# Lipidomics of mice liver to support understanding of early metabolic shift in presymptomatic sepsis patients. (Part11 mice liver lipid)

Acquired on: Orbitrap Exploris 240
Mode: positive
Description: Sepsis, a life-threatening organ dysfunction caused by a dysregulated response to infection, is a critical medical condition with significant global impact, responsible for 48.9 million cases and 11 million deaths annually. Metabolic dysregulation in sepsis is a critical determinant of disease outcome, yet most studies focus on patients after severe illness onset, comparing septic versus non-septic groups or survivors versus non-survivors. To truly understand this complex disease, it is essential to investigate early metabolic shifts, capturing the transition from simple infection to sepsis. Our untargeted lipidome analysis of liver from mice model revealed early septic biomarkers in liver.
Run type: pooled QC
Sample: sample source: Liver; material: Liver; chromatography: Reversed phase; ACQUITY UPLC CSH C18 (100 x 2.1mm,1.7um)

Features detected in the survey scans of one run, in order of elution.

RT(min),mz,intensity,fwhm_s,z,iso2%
6.72,803.163,6.5e5,5,-,-
6.73,838.197,3.3e6,6,1,21
6.73,890.523,3.0e6,12,1,-
6.73,817.558,2.9e6,8,2,-
6.73,806.414,2.8e6,8,-,-
6.73,829.054,2.5e6,10,-,-
6.73,808.674,1.8e6,8,-,-
6.73,201.639,1.6e6,8,-,-
6.73,423.264,1.5e6,6,-,-
6.73,628.193,8.2e5,30,-,-
6.73,865.231,7.8e5,6,-,-
6.73,1269.322,7.6e5,3,2,-
6.73,879.656,7.0e5,10,-,-
6.73,829.606,6.1e5,11,-,-
6.73,891.025,6.1e5,8,-,-
6.74,836.198,3.9e6,7,-,-
6.74,837.201,3.5e6,6,-,-
6.74,1231.835,3.3e6,8,-,-
6.74,1262.820,1.6e6,8,1,-
6.74,893.533,1.0e6,9,-,-
6.74,227.451,7.3e5,5,-,-
6.74,1222.846,6.3e5,4,-,-
6.74,917.194,6.3e5,5,-,-
6.74,360.363,6.3e5,43,-,-
6.75,520.225,1.6e6,5,-,-
6.75,929.591,8.8e5,9,-,-
6.75,829.503,8.5e5,6,-,-
6.75,1241.315,7.3e5,5,-,-
6.75,762.504,7.2e5,12,-,-
6.76,825.543,4.2e6,8,2,-
6.76,1228.323,2.9e6,5,2,-
6.76,201.646,2.8e6,8,2,-
6.76,422.762,2.0e6,8,-,-
6.76,1293.304,1.2e6,7,2,-
6.76,1096.073,1.1e6,6,-,-
6.76,642.230,1.1e6,6,-,-
6.76,1236.312,9.8e5,6,-,-
6.76,965.542,8.9e5,6,-,-
6.76,827.548,8.8e5,9,2,-
6.76,830.057,8.6e5,8,-,-
6.78,1221.841,3.4e6,8,-,-
6.78,1220.340,3.1e6,7,-,-
6.78,203.086,2.6e6,9,-,-
6.78,640.232,2.3e6,6,-,-
6.78,1231.332,1.9e6,8,1,-
6.78,1263.320,1.6e6,9,-,-
6.78,641.231,1.6e6,7,-,-
6.78,1270.313,1.2e6,8,2,-
6.78,780.555,1.2e6,6,-,-
6.78,201.768,9.7e5,8,-,-
6.79,1222.343,1.9e6,6,-,-
6.79,831.562,1.8e6,11,-,-
6.79,1232.837,1.6e6,6,-,-
6.79,859.539,1.6e6,8,2,-
6.79,928.591,1.4e6,10,-,-
6.79,868.026,8.3e5,7,-,-
6.79,227.448,5.7e5,6,-,-
6.80,1278.325,9.5e5,5,2,-
6.80,1245.338,8.2e5,5,-,-
6.81,1254.328,1.6e6,9,2,-
6.81,926.520,7.6e5,5,-,-
6.82,896.539,1.9e6,12,1,-
6.82,1262.317,1.2e6,10,-,-
6.83,706.539,3.9e6,7,1,11
6.83,910.218,1.9e6,16,-,-
6.83,911.218,1.8e6,15,-,-
6.83,962.530,1.3e6,13,1,-
6.83,958.511,8.6e5,8,-,-
6.83,874.540,5.2e5,4,-,-
6.83,912.515,4.8e5,4,-,-
6.83,670.241,4.1e5,5,-,-
6.83,948.495,3.6e5,5,-,-
6.84,772.576,1.3e6,11,-,-
6.84,913.527,7.7e5,5,1,-
6.85,1076.285,5.5e5,13,1,-
6.85,728.522,3.3e5,8,-,-
6.86,940.228,2.4e6,7,1,71
6.86,812.322,2.0e6,7,1,60
6.86,968.259,1.5e6,7,1,74
6.86,865.626,3.5e5,4,-,-
6.87,954.244,8.0e5,6,1,77
6.87,933.128,7.7e5,5,1,78
6.87,917.147,5.2e5,5,-,-
6.87,730.244,5.2e5,21,-,-
6.87,792.553,3.9e5,5,-,-
6.87,972.256,3.5e5,5,-,-
6.88,1164.138,7.6e5,7,1,-
6.88,731.245,4.3e5,9,1,38
6.88,919.151,3.0e5,5,1,-
6.89,1221.201,3.1e5,5,1,56
6.92,760.200,1.9e6,7,1,54
6.93,1014.246,5.2e5,14,-,-
6.93,951.178,3.0e5,11,1,-
6.93,841.560,2.9e5,12,-,-
6.94,875.180,4.2e5,8,1,62
6.94,788.232,3.9e5,7,1,51
6.95,738.647,3.9e6,9,1,12
6.95,1000.268,1.1e6,9,1,82
6.95,938.250,3.9e5,9,1,-
6.95,966.281,3.7e5,8,1,-
